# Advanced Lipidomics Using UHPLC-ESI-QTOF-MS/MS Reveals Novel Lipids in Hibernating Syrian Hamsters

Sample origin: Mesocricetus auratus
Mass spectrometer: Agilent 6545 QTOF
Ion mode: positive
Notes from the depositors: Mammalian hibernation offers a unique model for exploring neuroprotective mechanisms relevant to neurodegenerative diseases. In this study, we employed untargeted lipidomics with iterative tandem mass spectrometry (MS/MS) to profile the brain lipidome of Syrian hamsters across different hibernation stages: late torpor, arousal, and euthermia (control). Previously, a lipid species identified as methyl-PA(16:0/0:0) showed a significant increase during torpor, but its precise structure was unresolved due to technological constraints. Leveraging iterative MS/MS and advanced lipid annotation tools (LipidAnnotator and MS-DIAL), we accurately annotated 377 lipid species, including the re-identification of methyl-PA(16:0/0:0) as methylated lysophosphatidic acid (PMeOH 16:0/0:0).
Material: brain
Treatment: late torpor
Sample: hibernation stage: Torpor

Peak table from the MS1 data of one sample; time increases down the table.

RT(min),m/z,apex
17.17,400.378,5.4e2
17.17,440.358,5.3e2
17.18,484.410,6.2e2
17.18,604.977,6.1e2
17.18,137.108,5.0e2
17.18,850.987,4.9e2
17.18,558.435,4.9e2
17.18,699.595,4.9e2
17.20,112.095,1.9e3
17.20,453.166,5.8e2
17.20,586.460,5.8e2
17.20,787.019,5.4e2
17.20,547.998,4.4e2
17.22,465.030,1.0e3
17.22,329.019,8.1e2
17.22,270.315,5.9e2
17.22,122.097,5.6e2
17.22,436.384,5.1e2
17.22,172.133,4.7e2
17.22,277.146,4.6e2
17.23,185.013,2.7e3
17.23,493.025,9.1e2
17.23,415.273,5.2e2
17.25,696.436,5.3e2
17.25,838.769,5.0e2
17.25,282.253,4.4e2
17.27,343.131,6.1e2
17.27,251.185,5.3e2
17.27,224.212,5.1e2
17.27,267.053,5.0e2
17.27,240.153,4.7e2
17.28,617.005,4.6e2
17.30,922.876,9.7e2
17.30,676.984,8.4e2
17.30,300.289,5.9e2
17.30,109.077,5.6e2
17.30,165.138,5.3e2
17.30,186.221,4.8e2
17.30,823.750,4.4e2
17.32,963.906,1.9e3
